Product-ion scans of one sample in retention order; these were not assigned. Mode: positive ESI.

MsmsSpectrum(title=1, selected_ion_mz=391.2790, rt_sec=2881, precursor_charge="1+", ions={373.3048: 10000, 279.1256: 5967, 149.0652: 5126, 277.1592: 3133, 191.1313: 2871, 349.3513: 2248, 257.2592: 1919, 113.0313: 1855, 261.0508: 1786, 195.1987: 1588, 167.0775: 1548, 299.2139: 1470, 345.1797: 1324, 228.0352: 549})

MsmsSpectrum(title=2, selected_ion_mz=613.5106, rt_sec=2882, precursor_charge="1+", ions={327.2844: 10000, 95.0842: 3792, 613.5069: 3491, 119.0838: 2817, 109.0996: 2242, 91.0529: 2076, 203.1761: 1772, 133.0991: 1580, 97.0999: 1543, 105.0684: 1528, 123.1150: 1377, 93.0687: 1277, 107.0840: 1190, 131.0836: 1028})

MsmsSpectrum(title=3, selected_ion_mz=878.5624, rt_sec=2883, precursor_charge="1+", ions={861.4349: 10000, 819.6471: 9473, 554.8351: 5202, 820.5818: 4634, 679.3988: 4028, 793.8904: 3503, 442.0353: 3316, 623.6500: 3111, 838.2747: 2622, 839.8573: 2381, 716.3999: 1939, 818.4858: 1914, 584.6278: 1889, 609.4042: 1715})

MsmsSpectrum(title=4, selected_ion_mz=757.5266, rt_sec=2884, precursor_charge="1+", ions={184.0703: 10000, 155.0080: 3352, 339.2839: 3110, 185.0739: 1139, 98.9827: 748, 95.0841: 692, 124.9984: 663, 186.0750: 618, 97.0998: 597, 299.0586: 533, 194.9988: 503, 121.0993: 484, 135.1149: 465, 109.0992: 405})

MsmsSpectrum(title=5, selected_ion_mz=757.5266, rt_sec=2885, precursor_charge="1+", ions={339.2580: 10000, 739.6486: 3777, 184.1418: 1307, 419.3058: 928, 607.6014: 831, 265.1488: 585, 697.6125: 577, 738.7501: 576, 471.5378: 540, 519.2938: 486, 659.6497: 479, 683.5542: 434, 665.5317: 424, 494.2406: 359})

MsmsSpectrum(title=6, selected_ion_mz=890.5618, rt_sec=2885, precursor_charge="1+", ions={286.9862: 10000, 287.9897: 1241, 184.0690: 1123, 672.2474: 1038, 176.9012: 576, 384.2082: 563, 762.3474: 542, 868.4475: 519, 268.8934: 515, 572.9880: 510, 492.9868: 482, 285.0026: 473, 818.5343: 455, 217.9885: 446})

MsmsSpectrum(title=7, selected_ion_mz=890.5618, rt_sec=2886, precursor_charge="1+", ions={890.5576: 10000, 287.0067: 7856, 872.5710: 4539, 672.3497: 3306, 803.7368: 3088, 730.6815: 1714, 873.5399: 1567, 522.3636: 1410, 745.3870: 1373, 287.9185: 1198, 327.3187: 1177, 789.6108: 930, 862.5442: 916, 615.4257: 884})

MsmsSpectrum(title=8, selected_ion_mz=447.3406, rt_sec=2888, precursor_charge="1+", ions={289.1060: 10000, 141.0823: 4712, 307.1761: 1383, 85.1062: 687, 99.1205: 606, 148.9705: 468})

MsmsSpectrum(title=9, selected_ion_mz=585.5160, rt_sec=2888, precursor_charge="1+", ions={237.0755: 10000, 238.0762: 7529, 239.0719: 7227, 240.0730: 2874, 585.5185: 2095, 95.0841: 1383, 133.0992: 1085, 91.0530: 1077, 203.1763: 988, 93.0683: 969, 105.0683: 951, 119.0837: 899, 199.1661: 872, 311.2900: 789})

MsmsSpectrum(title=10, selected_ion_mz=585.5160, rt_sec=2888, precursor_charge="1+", ions={536.1823: 10000, 269.1567: 4744, 203.1429: 1420, 281.1825: 1340, 287.1864: 1155, 239.0539: 1025, 238.0415: 960, 535.1446: 901, 237.0523: 798, 271.2141: 662, 299.3114: 561, 343.2162: 486, 353.3336: 462, 240.0756: 455})

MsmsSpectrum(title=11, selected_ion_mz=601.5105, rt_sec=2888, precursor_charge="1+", ions={601.5096: 10000, 95.0842: 7192, 109.0996: 5117, 313.2687: 4089, 121.0994: 3896, 135.1148: 3098, 123.1150: 2695, 107.0840: 2595, 339.2837: 2374, 97.0998: 2289, 93.0685: 2148, 149.1300: 1671, 265.2481: 1506, 133.0990: 1370})

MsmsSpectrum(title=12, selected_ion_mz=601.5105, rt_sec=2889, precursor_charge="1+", ions={313.2458: 10000, 339.3266: 8096, 345.2821: 2109, 263.1890: 1153, 265.2868: 892, 271.2957: 738, 319.3427: 616, 189.2109: 598, 289.2201: 522, 311.3377: 494, 527.4486: 468, 239.1797: 403, 340.2221: 402, 321.3346: 395})

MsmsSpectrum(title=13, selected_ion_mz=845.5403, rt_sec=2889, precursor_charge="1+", ions={222.0100: 10000, 184.0703: 6074, 264.2643: 4553, 265.2679: 3687, 120.9643: 1528, 647.4911: 1417, 252.2645: 1100, 628.2646: 630, 266.2705: 565, 185.0744: 564, 287.2339: 563, 410.1073: 557, 283.2774: 529, 124.0345: 500})

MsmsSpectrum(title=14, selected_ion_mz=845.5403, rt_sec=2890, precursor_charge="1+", ions={586.5745: 10000, 745.6808: 5132, 661.6732: 4309, 222.0219: 4290, 265.2612: 3574, 522.6811: 3418, 647.5342: 3254, 503.5417: 2664, 585.7548: 2610, 520.7035: 2498, 828.7427: 2253, 504.4426: 2141, 502.6060: 1710, 787.7128: 1652})

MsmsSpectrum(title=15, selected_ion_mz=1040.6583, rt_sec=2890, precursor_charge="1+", ions={1004.8564: 10000, 880.8833: 9081, 736.8508: 8523, 946.4548: 6862, 536.6408: 6775, 779.4862: 6426, 953.2173: 5215, 982.7158: 4624, 687.9156: 4336, 951.4641: 4295, 698.8337: 3987, 797.7058: 3909, 924.0637: 3772, 980.9792: 3661})

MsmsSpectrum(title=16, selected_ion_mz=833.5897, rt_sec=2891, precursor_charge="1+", ions={184.0703: 10000, 283.0145: 7280, 207.9949: 1584, 185.0738: 1442, 551.4952: 1442, 567.7738: 326, 564.8089: 308, 648.4769: 305, 90.9025: 293, 385.4500: 284, 674.1723: 283, 93.9367: 280, 602.0510: 277, 645.4048: 275})

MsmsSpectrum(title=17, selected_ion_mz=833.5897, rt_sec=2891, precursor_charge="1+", ions={815.6396: 10000, 283.1266: 8291, 648.7333: 5947, 551.5809: 5576, 573.5491: 4712, 495.2638: 2585, 746.7755: 2537, 356.0300: 2524, 679.6333: 2374, 626.5209: 1960, 759.4380: 1943, 577.3508: 1886, 355.1055: 1643, 816.8916: 1591})

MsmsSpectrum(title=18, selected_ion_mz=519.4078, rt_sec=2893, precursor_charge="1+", ions={519.4017: 10000, 501.4679: 5410, 413.2448: 2732, 504.0771: 2554, 502.4647: 2020, 461.3913: 1035, 416.0993: 818, 284.1978: 715, 281.2570: 640, 503.1910: 635, 500.0164: 560, 460.5311: 513, 469.5593: 507, 457.3080: 498})

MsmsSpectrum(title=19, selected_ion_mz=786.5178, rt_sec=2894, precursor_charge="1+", ions={183.9542: 10000, 601.5646: 5884, 768.7051: 3125, 688.6487: 700, 727.5337: 545, 184.8170: 390, 728.5024: 356, 730.3535: 317, 602.6826: 309, 777.8972: 306, 546.3706: 276, 518.4535: 258, 723.6665: 244, 667.5363: 238})

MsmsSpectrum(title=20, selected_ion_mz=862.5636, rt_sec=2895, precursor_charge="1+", ions={844.7258: 10000, 520.5267: 1782, 237.9734: 1130, 771.5430: 1099, 761.4819: 1042, 845.8923: 990, 538.6222: 692, 553.4670: 680, 552.4751: 637, 819.5839: 508, 519.6299: 433, 770.5527: 387, 827.4226: 385, 507.3088: 359})

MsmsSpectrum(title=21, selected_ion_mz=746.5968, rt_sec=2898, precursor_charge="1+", ions={728.5742: 10000, 184.0381: 7389, 727.8127: 5128, 657.8054: 4385, 726.7151: 3553, 394.0797: 2993, 710.6927: 2813, 494.5403: 2802, 506.5277: 2588, 448.5088: 2412, 691.6040: 2410, 311.3217: 1702, 481.2027: 1541, 690.3927: 1379})

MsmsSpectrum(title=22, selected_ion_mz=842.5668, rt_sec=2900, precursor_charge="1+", ions={825.2185: 10000, 659.4246: 7895, 282.9541: 6397, 184.1602: 6011, 801.3884: 5336, 779.0618: 5178, 783.5848: 5006, 602.4525: 3835, 427.2188: 3344, 657.3785: 3249, 574.4574: 3142, 486.7299: 1639, 768.7429: 1535, 334.8639: 1282})

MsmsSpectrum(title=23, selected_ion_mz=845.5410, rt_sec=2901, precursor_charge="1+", ions={585.5678: 10000, 521.5610: 3342, 827.7306: 1851, 264.2681: 1810, 502.5440: 1426, 265.3164: 1139, 660.6819: 851, 699.9548: 769, 505.5972: 620, 520.5485: 582, 504.4437: 566, 559.4724: 550, 688.3806: 505, 603.5309: 482})

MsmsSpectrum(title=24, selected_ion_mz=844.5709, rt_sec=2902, ions={520.5730: 10000, 502.5615: 8003, 264.2855: 5410, 562.3027: 3772, 659.6042: 2399, 282.9148: 1575, 682.6255: 1490, 584.4980: 1203, 562.9884: 1157, 826.6251: 1153, 490.5565: 652, 651.6536: 538, 183.9722: 455, 784.6051: 454})

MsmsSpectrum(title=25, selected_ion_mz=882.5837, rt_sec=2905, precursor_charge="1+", ions={739.5428: 10000, 864.8157: 6700, 625.6144: 5044, 622.6537: 3685, 781.5557: 3476, 184.0172: 3119, 822.7455: 2709, 874.0323: 2619, 544.3009: 2405, 821.8816: 2399, 824.7638: 2289, 720.0408: 1965, 823.5356: 1693, 543.2596: 1670})

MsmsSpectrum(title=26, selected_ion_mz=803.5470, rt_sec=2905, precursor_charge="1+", ions={184.0255: 10000, 743.4564: 7767, 744.5560: 6776, 785.5865: 3204, 620.7184: 2570, 472.4550: 2343, 575.3882: 1868, 505.2742: 1753, 468.6755: 1724, 447.3534: 1618, 522.1973: 1585, 185.0136: 1572, 515.2012: 1466, 500.5064: 1312})

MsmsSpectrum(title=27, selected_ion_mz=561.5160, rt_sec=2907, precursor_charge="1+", ions={543.4391: 10000, 281.2537: 8333, 544.4476: 3140, 263.3297: 3135, 155.1198: 2653, 141.0089: 2388, 437.9486: 1959, 453.3883: 1670, 169.1798: 1649, 319.3170: 1578, 165.1465: 1522, 127.1667: 1467, 370.4287: 1271, 462.4050: 1194})

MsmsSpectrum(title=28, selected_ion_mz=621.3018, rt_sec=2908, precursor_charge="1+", ions={565.3320: 10000, 433.1669: 2862, 509.2426: 2288, 335.2308: 1135, 241.1302: 1003, 271.2723: 997, 279.1409: 384, 215.1765: 275, 377.1438: 246, 223.0369: 207, 351.3000: 207, 295.9232: 202, 508.4218: 197, 434.1348: 171})

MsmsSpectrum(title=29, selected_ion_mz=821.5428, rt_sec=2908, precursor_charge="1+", ions={184.0704: 10000, 482.2255: 2665, 464.2162: 2592, 483.2282: 2116, 481.2191: 1652, 465.2214: 1550, 124.9356: 1455, 185.0743: 1056, 463.2095: 1050, 176.9886: 948, 142.9467: 761, 339.2858: 749, 709.3067: 600, 713.9504: 541})

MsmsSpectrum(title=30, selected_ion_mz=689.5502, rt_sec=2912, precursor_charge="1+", ions={184.0027: 10000, 671.6761: 1444, 672.4677: 247, 629.9207: 183, 433.2584: 176, 669.1609: 142})

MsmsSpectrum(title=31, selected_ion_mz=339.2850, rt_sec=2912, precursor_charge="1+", ions={339.2842: 10000, 95.0842: 1360, 135.1148: 1306, 121.0994: 1221, 97.0999: 1018, 109.0997: 952, 149.1301: 703, 265.2485: 583, 111.1153: 499, 247.2382: 457, 107.0840: 421, 93.0686: 381, 123.1150: 378, 139.1096: 310})

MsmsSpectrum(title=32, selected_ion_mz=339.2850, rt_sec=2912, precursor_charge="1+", ions={265.2499: 10000, 247.2133: 4905, 135.0780: 2303, 121.1216: 1660, 149.1115: 1658, 163.1735: 1343, 321.2937: 1343, 109.0869: 1218, 95.0754: 1061, 177.1949: 879, 97.0844: 857, 165.1617: 834, 151.1986: 724, 191.1759: 701})

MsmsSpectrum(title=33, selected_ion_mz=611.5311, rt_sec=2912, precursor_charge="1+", ions={97.0998: 10000, 111.1152: 5425, 356.0652: 3906, 95.0842: 3220, 355.0638: 2411, 109.0997: 2209, 121.0991: 1196, 221.0803: 1158, 93.0684: 1032, 91.0530: 998, 123.1147: 926, 149.0427: 867, 119.0839: 859, 125.1307: 831})

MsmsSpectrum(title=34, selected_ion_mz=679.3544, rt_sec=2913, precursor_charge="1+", ions={184.0436: 10000, 660.7073: 3211, 661.7098: 2803, 623.7865: 2085, 635.5046: 1680, 505.3652: 1576, 392.3515: 1305, 574.8436: 1081, 507.5182: 906, 656.2555: 852, 597.3779: 845, 622.2155: 839, 284.0910: 754, 185.0580: 721})

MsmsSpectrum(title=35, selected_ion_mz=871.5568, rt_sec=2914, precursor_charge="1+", ions={283.0143: 10000, 184.0700: 8271, 709.5289: 4560, 708.5219: 1765, 365.1002: 1553, 347.0888: 1183, 120.9637: 1054, 611.5376: 1033, 367.3167: 826, 547.4792: 728, 737.0783: 672, 196.2288: 659, 385.2757: 655, 516.2697: 632})

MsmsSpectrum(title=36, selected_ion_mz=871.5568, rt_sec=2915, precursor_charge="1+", ions={611.5815: 10000, 283.0764: 1665, 589.2894: 1372, 505.3936: 1154, 612.1973: 1104, 487.2634: 1012, 629.4446: 864, 853.6993: 791, 784.5724: 721, 365.2331: 612, 609.5519: 567, 538.3185: 560})

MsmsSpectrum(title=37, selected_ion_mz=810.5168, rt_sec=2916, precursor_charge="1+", ions={625.5835: 10000, 792.6306: 2476, 751.6516: 2299, 184.0364: 1163, 793.7738: 1118, 723.5786: 917, 712.5580: 873, 626.9670: 380, 524.2740: 361, 669.6205: 285, 603.6428: 267, 750.1256: 248, 722.6183: 217, 339.3194: 207})

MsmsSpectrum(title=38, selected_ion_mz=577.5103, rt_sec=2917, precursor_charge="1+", ions={577.5100: 10000, 95.0843: 5176, 109.0997: 3523, 97.0999: 2290, 265.2484: 2128, 123.1151: 1659, 135.1147: 1476, 121.0994: 1354, 239.2331: 1316, 111.1153: 934, 137.1304: 793, 247.2381: 777, 149.1302: 732, 165.1612: 453})

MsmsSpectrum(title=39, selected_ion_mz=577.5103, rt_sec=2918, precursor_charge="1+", ions={265.1754: 10000, 239.1602: 4493, 321.2467: 3965, 247.1704: 1995, 503.5847: 1835, 559.3767: 1819, 560.4398: 1209, 135.0432: 706, 137.1166: 565, 149.0370: 563, 123.1373: 559, 151.1533: 541, 266.2540: 533, 163.1449: 527})

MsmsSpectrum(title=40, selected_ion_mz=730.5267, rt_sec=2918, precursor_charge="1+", ions={184.0214: 10000, 671.6917: 3374, 512.3997: 2291, 688.6353: 1207, 670.8075: 792, 715.4001: 761, 673.4348: 629, 686.4261: 625, 712.8455: 624, 712.1620: 533, 185.0691: 485, 490.6717: 448, 547.9175: 424, 511.3891: 405})

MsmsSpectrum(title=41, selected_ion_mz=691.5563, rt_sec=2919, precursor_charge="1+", ions={184.0705: 10000, 185.0741: 2820, 186.0748: 1234, 124.9980: 249, 104.1056: 117})

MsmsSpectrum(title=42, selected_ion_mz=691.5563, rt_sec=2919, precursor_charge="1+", ions={673.7086: 10000, 184.0034: 9685, 673.0485: 5658, 631.4945: 4765, 185.0719: 2753, 674.3874: 2610, 565.5001: 1840, 185.9556: 1797, 501.4113: 1649, 453.4319: 1540, 575.4823: 1258, 435.2090: 984, 633.7808: 982, 192.0585: 949})

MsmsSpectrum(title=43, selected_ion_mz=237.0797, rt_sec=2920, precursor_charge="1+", ions={195.0330: 10000, 116.9664: 8101, 134.9766: 1016, 237.0795: 660, 152.9869: 271})

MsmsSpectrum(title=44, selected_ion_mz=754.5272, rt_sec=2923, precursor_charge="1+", ions={184.0209: 10000, 694.4635: 7032, 695.5825: 2317, 570.6222: 1055, 571.7654: 876, 737.5714: 848, 696.6143: 749, 468.3571: 707, 725.0481: 682, 340.2889: 646, 654.8350: 582, 657.4321: 552, 443.3657: 549, 384.8652: 513})

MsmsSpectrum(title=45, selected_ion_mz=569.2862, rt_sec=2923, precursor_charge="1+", ions={457.1620: 10000, 401.1006: 1851, 513.2239: 1478, 345.0390: 130})

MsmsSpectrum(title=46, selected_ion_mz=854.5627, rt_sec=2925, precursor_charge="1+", ions={767.5244: 10000, 837.7375: 3591, 184.0117: 3091, 836.6417: 2203, 794.7256: 1654, 795.7390: 1467, 227.2305: 1176, 636.6335: 872, 589.7123: 753, 408.2974: 718, 796.6637: 709, 846.9220: 691, 749.5138: 682, 769.5754: 592})

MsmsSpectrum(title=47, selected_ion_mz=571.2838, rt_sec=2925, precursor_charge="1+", ions={459.1597: 10000, 403.0978: 1743, 515.2214: 1416, 458.1654: 792, 402.1044: 164, 457.1620: 164, 347.0341: 104})

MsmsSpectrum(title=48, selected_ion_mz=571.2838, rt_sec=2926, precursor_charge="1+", ions={515.2559: 10000, 514.4760: 1245, 459.2111: 1053, 515.9120: 349, 513.4982: 134, 458.1998: 105})

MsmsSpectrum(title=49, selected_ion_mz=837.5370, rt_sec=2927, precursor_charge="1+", ions={819.6381: 10000, 778.6907: 4165, 652.6964: 3125, 752.7438: 1460, 499.2472: 1431, 497.1273: 1149, 777.5532: 1111, 750.6113: 905, 808.0002: 724, 355.3728: 714, 706.5115: 708, 589.6697: 698, 654.7067: 692, 705.4873: 665})

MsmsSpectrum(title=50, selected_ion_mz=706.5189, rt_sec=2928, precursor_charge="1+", ions={184.1070: 10000, 185.0339: 3362, 688.6781: 2316, 186.0733: 1615, 482.4332: 1092, 689.5123: 715, 480.2768: 660, 662.5740: 613, 496.3552: 577, 451.5200: 545, 414.4062: 449, 560.6559: 417, 663.5803: 412, 575.5076: 400})

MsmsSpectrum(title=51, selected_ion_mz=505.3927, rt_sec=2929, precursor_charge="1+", ions={487.3766: 10000, 447.2241: 2561, 496.8752: 1705, 469.7723: 1559, 458.9677: 1183, 445.2972: 1136, 417.2430: 838, 488.3331: 814, 393.4710: 795, 460.1000: 766, 461.4324: 644, 463.3459: 633, 418.4021: 501, 289.2608: 486})

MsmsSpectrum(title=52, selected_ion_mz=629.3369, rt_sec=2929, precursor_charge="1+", ions={340.3293: 10000, 339.3457: 6611, 341.4104: 5909, 372.3593: 3549, 164.0117: 2640, 611.6815: 1913, 517.8389: 1733, 306.2953: 1668, 272.2008: 1485, 573.6937: 1414, 371.3672: 1412, 346.2715: 1403, 439.2830: 1289, 135.0572: 1258})

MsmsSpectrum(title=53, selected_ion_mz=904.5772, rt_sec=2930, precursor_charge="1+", ions={286.9863: 10000, 184.0702: 7808, 819.4935: 1935, 681.1758: 1491, 860.3344: 1448, 259.8087: 1444, 459.1621: 1379, 438.7498: 1315, 415.3406: 1193, 249.9325: 1187, 520.1702: 1164, 221.2003: 1160, 214.1588: 1121, 90.0317: 1040})

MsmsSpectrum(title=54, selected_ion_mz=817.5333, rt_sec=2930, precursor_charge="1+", ions={184.0701: 10000, 219.1705: 4241, 185.0733: 1052, 488.4588: 339, 750.2023: 329, 174.2027: 295, 445.3851: 284, 403.2903: 278, 533.6411: 270, 228.8812: 259, 215.7615: 245, 209.2562: 244, 116.0811: 240, 331.1985: 234})

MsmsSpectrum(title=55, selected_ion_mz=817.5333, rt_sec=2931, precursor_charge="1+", ions={799.6239: 10000, 470.4344: 5788, 758.4999: 4997, 688.5282: 3991, 632.4421: 3876, 772.5659: 2929, 729.5743: 2835, 634.4747: 2536, 498.4005: 2467, 184.1370: 1942, 219.1014: 1909, 757.5836: 1905, 422.4207: 1827, 549.3130: 1720})

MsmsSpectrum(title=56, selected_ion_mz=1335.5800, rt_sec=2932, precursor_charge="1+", ions={699.3451: 10000, 1309.4255: 3376, 946.5696: 3030, 1317.7009: 1754, 1321.2250: 1684, 769.7316: 1058, 1190.1483: 963, 740.7172: 599, 506.5341: 343})

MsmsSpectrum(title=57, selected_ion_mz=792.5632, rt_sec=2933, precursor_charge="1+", ions={733.4504: 10000, 586.0742: 9955, 609.4492: 6227, 774.6268: 5274, 184.0707: 4597, 743.3164: 3381, 775.6870: 3370, 310.2782: 1712, 680.1809: 1521, 786.2289: 1499, 496.2625: 1428, 760.3558: 1361, 620.0962: 1158, 719.5773: 1152})

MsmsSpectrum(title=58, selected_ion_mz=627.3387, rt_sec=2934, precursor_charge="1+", ions={95.0842: 10000, 109.0996: 7009, 93.0686: 5893, 121.0993: 5294, 119.0840: 4341, 91.0529: 3746, 135.1148: 3517, 123.1150: 3451, 133.0992: 3327, 339.2839: 3287, 107.0839: 3136, 97.0997: 2932, 105.0682: 2835, 147.1146: 2413})

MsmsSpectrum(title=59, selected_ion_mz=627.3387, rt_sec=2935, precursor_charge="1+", ions={339.2884: 10000, 371.3170: 3311, 345.2430: 2028, 313.2825: 1864, 341.2871: 1169, 203.2478: 1011, 553.5869: 850, 265.3140: 847, 297.3564: 771, 215.2163: 753, 161.1335: 591, 201.2175: 567, 337.3923: 518, 353.3681: 512})

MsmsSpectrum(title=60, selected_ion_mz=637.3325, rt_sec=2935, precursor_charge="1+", ions={637.3315: 10000, 431.1681: 3350, 367.1978: 1458, 311.1360: 953, 375.1067: 584, 337.1874: 558, 281.1257: 445, 385.2083: 378, 255.0741: 218, 581.2267: 180, 353.1819: 176, 297.1200: 130, 293.1254: 125, 243.0144: 112})

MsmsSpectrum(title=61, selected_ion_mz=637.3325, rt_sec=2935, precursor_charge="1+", ions={431.1586: 10000, 375.0977: 4041, 367.2029: 1172, 581.4127: 941, 311.1965: 428, 337.2606: 404, 385.1654: 359, 417.2392: 353, 353.2083: 317, 319.1266: 257, 281.1656: 236, 605.3444: 184, 315.1704: 127, 297.0894: 121})

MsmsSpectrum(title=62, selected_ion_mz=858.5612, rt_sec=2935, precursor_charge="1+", ions={183.9337: 10000, 840.8375: 5991, 673.6570: 4895, 841.6538: 3506, 283.0672: 3345, 601.5668: 1913, 802.5712: 1772, 799.6533: 1533, 654.5724: 1277, 849.1675: 1248, 651.6115: 1194, 630.7631: 1193, 577.6727: 1174, 822.5040: 1031})

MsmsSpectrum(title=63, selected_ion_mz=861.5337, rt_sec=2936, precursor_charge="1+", ions={283.0144: 10000, 284.0180: 3049, 285.0185: 2032, 184.0703: 1445, 579.5154: 1076, 95.0842: 632, 265.0040: 601, 203.0482: 579, 109.0998: 470, 225.0161: 358, 266.0071: 314, 185.0738: 305, 577.5091: 239, 699.2527: 228})

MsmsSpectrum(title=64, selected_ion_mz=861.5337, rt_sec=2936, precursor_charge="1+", ions={282.9160: 10000, 579.4963: 4216, 284.0323: 2903, 601.5955: 2861, 285.0182: 1934, 699.3757: 1664, 843.5996: 1227, 600.5579: 1219, 577.5635: 1106, 578.5001: 1047, 619.5677: 938, 599.6096: 661, 676.6176: 436, 776.7794: 386})

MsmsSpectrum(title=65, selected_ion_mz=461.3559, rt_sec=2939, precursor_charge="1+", ions={289.1511: 10000, 303.0898: 8691, 141.0495: 7275, 155.1057: 4163, 307.1749: 3811, 321.1328: 3723, 99.0895: 2878, 85.1008: 1693, 83.0200: 786, 443.3512: 506, 113.0872: 335, 149.0410: 300, 153.9763: 182, 452.4843: 161})

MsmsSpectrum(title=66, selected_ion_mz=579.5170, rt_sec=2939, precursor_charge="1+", ions={579.5163: 10000, 95.0843: 7373, 109.0997: 4982, 97.0999: 3260, 123.1151: 2470, 121.0995: 2338, 96.0875: 2192, 266.2523: 2127, 135.1148: 2103, 110.1030: 1904, 265.2488: 1735, 111.1153: 1463, 240.2368: 1325, 239.2332: 1129})

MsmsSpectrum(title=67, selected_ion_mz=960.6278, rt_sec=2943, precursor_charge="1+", ions={897.7335: 10000, 942.7729: 8367, 601.6626: 7917, 617.6372: 4218, 942.0883: 3634, 903.2794: 2873, 569.6899: 2627, 662.5737: 2564, 822.7885: 2350, 905.5448: 2271, 750.4769: 2193, 559.6132: 2182, 852.8538: 2114, 855.4570: 2047})

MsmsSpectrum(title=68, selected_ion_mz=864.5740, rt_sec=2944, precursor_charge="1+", ions={607.6907: 10000, 846.7295: 6729, 805.6998: 5273, 258.0573: 4417, 806.6282: 4338, 763.6650: 3958, 847.6589: 3369, 855.5823: 3020, 808.5540: 2988, 828.5220: 2957, 526.4668: 2490, 692.5846: 2083, 523.4020: 2058, 661.5156: 1984})

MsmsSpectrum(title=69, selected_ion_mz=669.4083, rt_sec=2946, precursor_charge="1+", ions={651.4966: 10000, 611.3672: 8001, 283.2213: 4905, 433.8144: 4281, 634.1977: 3986, 557.1803: 3974, 349.2008: 3825, 309.2674: 3246, 397.3000: 3103, 456.5110: 3044, 311.2311: 2816, 496.4954: 2524, 278.2059: 1930, 363.0373: 1760})

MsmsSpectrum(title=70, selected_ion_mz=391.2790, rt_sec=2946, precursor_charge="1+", ions={373.4625: 10000, 265.0958: 5989, 195.1988: 4541, 336.1937: 4063, 133.1399: 3078, 279.0888: 2871, 313.1704: 2093, 261.2952: 2065, 167.0239: 2050, 294.3269: 1567, 201.1693: 1287, 372.4516: 1236, 193.1957: 941, 247.3073: 753})

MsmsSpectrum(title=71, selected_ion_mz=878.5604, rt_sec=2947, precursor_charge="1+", ions={819.7651: 10000, 679.5918: 4043, 820.5162: 3591, 861.6544: 3401, 860.7572: 3150, 872.9259: 3120, 184.0838: 3040, 847.3566: 2952, 617.7086: 2084, 821.8245: 2050, 844.0940: 2015, 300.9914: 1863, 818.6174: 1719, 660.4650: 1662})

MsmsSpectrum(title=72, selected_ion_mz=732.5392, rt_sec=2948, ions={184.0775: 10000, 185.0847: 3440, 610.4933: 1777, 517.6721: 782, 513.3610: 654, 673.6338: 645, 714.6022: 535, 697.5575: 530, 587.6638: 510, 205.0558: 503, 521.4796: 502, 584.7192: 501, 661.6548: 414, 472.0009: 381})

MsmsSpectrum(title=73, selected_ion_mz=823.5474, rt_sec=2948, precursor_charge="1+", ions={339.2841: 10000, 184.0703: 9741, 120.9644: 8506, 365.2997: 8105, 195.0002: 1584, 185.0738: 1456, 459.2393: 1261, 485.2603: 1223, 222.0096: 1058, 95.0844: 986, 386.1646: 938, 387.2822: 641, 121.0996: 576, 392.7929: 520})

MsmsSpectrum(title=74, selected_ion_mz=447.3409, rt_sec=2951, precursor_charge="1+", ions={289.1573: 10000, 141.0348: 7183, 307.2064: 1635, 148.9215: 1089, 429.4099: 937, 99.1093: 919, 85.0377: 916, 288.1811: 460, 391.1999: 323, 123.1229: 205, 151.0059: 198, 438.3419: 184, 137.1454: 172, 411.3799: 166})

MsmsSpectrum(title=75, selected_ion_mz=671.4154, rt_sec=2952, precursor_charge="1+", ions={653.5235: 10000, 613.4899: 9771, 612.4841: 9139, 184.0872: 7801, 611.8652: 6684, 654.6005: 5042, 595.1677: 4585, 615.0837: 3100, 405.2610: 2799, 488.5166: 2285, 568.3752: 2106, 307.1552: 1953, 508.6598: 1751, 573.5347: 1613})

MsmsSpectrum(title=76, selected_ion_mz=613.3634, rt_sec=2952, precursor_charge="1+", ions={501.2382: 10000, 500.2353: 4849, 557.2996: 2347, 445.1769: 998, 444.1739: 821, 499.2323: 511, 556.2971: 507, 443.1703: 175, 613.3628: 140})

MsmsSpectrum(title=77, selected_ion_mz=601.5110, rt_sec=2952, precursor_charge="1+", ions={601.5095: 10000, 95.0842: 8149, 313.2687: 6826, 341.2997: 6299, 109.0996: 5239, 121.0993: 5068, 93.0686: 4131, 107.0839: 3735, 135.1148: 3210, 123.1150: 2817, 97.0998: 2217, 177.1608: 1787, 91.0529: 1295, 149.1300: 1183})

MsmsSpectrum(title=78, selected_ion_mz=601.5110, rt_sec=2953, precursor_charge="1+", ions={341.2889: 10000, 313.2508: 8428, 339.2885: 1052, 265.2234: 654, 271.2563: 587, 319.2360: 571, 263.2227: 547, 243.2319: 508, 345.3192: 363, 527.4646: 296, 161.0001: 291, 342.2964: 280, 257.2153: 238, 321.3788: 229})

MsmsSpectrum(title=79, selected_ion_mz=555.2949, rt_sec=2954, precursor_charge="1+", ions={499.2320: 10000, 443.1705: 6387, 387.1091: 1411, 367.1403: 225, 555.2924: 166})

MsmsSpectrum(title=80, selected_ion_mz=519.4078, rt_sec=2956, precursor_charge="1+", ions={311.2093: 10000, 501.6897: 9445, 504.3868: 5503, 392.2498: 5125, 441.3312: 3581, 263.3123: 3341, 430.2483: 3298, 299.1738: 3185, 431.4756: 3182, 489.8633: 3046, 503.0088: 3022, 412.4380: 2630, 474.2921: 2576, 393.2867: 2245})

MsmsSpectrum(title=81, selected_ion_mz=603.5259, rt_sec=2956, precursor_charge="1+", ions={603.5251: 10000, 95.0843: 6118, 265.2485: 4121, 109.0997: 4026, 97.0999: 3198, 135.1148: 2979, 121.0994: 2866, 149.1302: 1785, 247.2383: 1617, 123.1151: 1600, 111.1153: 1409, 107.0840: 1037, 163.1456: 931, 93.0685: 782})

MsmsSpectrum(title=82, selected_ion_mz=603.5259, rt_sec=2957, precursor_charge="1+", ions={265.2133: 10000, 321.2711: 4368, 529.5267: 2077, 247.2737: 2062, 163.1824: 727, 266.2860: 690, 135.1753: 481, 177.1591: 460, 303.3445: 452, 341.3817: 433, 585.4302: 424, 237.2455: 339, 511.5954: 338, 149.1284: 330})

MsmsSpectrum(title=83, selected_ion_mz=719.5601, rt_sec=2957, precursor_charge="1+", ions={701.6205: 10000, 645.7448: 4582, 273.0158: 3469, 184.0159: 3455, 675.2167: 3342, 598.8115: 3241, 596.6115: 2678, 646.7046: 2554, 494.4817: 2496, 482.4794: 2423, 549.2994: 1781, 601.4220: 1530, 535.5673: 1155, 559.3975: 1036})

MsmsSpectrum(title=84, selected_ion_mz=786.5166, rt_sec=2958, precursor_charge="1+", ions={601.5577: 10000, 184.0407: 4504, 768.6521: 2137, 727.5695: 911, 688.7791: 447, 645.6919: 325, 603.5029: 280, 504.3355: 175, 728.5653: 129, 769.8684: 120, 522.4967: 117, 488.3647: 114, 752.5140: 108})

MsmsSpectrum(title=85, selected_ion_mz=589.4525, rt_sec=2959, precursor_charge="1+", ions={313.2786: 10000, 571.4330: 7148, 327.3385: 4337, 265.2154: 1807, 570.4423: 1768, 233.1937: 1487, 277.2115: 1399, 572.6248: 1226, 515.3785: 1178, 484.2782: 1175, 580.1757: 1151, 177.1808: 1139, 562.2493: 1098, 333.4085: 1082})

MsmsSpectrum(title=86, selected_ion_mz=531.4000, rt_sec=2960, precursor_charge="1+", ions={345.2579: 10000, 513.4996: 9019, 273.2238: 5059, 291.1993: 4602, 514.2818: 844, 512.5928: 784, 319.2286: 578, 111.1000: 547, 414.2202: 535, 403.3702: 395, 211.0264: 386, 217.1602: 359, 438.9667: 334, 295.2498: 289})

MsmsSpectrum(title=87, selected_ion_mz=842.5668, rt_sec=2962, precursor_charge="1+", ions={561.6021: 10000, 283.0663: 5571, 577.5992: 4275, 825.7766: 3250, 783.5692: 2598, 583.6451: 2368, 780.5897: 1573, 775.3527: 1312, 784.2828: 1171, 465.4081: 1146, 413.2937: 1121, 624.3883: 1040, 640.6821: 1033, 758.6722: 1021})

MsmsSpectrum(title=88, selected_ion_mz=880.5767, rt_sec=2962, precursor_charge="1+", ions={184.0703: 10000, 286.9858: 9673, 304.9989: 1110, 147.9035: 681, 629.1936: 681, 463.2130: 664, 204.7839: 640, 297.8212: 632, 167.1261: 612, 582.8485: 595, 115.8527: 575, 127.1155: 558, 239.9798: 557, 736.9200: 513})

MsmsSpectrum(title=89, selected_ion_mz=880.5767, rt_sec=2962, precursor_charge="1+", ions={286.9070: 10000, 821.7637: 2444, 862.7175: 1714, 822.5062: 997, 625.2557: 798, 739.6816: 543, 463.3014: 541, 571.4268: 485, 792.5787: 388, 555.5580: 380, 385.2802: 354, 725.7985: 349, 603.4420: 336, 304.9918: 333})

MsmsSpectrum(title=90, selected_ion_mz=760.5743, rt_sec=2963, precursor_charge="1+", ions={575.5383: 10000, 184.0032: 9258, 619.5095: 1384, 742.5597: 1034, 522.3730: 641, 547.5099: 241, 505.1690: 233, 184.9386: 219, 743.4945: 214, 699.5934: 203, 601.5656: 201, 701.5898: 190, 441.3526: 190, 576.6072: 138})

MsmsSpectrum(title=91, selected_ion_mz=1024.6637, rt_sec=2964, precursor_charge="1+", ions={1006.6649: 10000, 520.5857: 3372, 862.7013: 1111, 844.7473: 811, 538.6407: 756, 700.4601: 461, 682.4891: 357, 1007.7526: 357, 991.6500: 264, 964.0631: 226, 967.1399: 209, 264.1816: 194, 861.8481: 186, 577.6915: 168})

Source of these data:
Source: Homo sapiens
MS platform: LTQ Orbitrap Velos
Preparation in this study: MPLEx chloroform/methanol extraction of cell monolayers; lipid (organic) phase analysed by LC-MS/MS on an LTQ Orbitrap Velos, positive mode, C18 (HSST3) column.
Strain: Calu-3
Time: 48 h
Material: cultured lung cells, lipid extract
Extract: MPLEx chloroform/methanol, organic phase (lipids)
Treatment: pandemic H1N1 influenza virus (Cal04)
Method: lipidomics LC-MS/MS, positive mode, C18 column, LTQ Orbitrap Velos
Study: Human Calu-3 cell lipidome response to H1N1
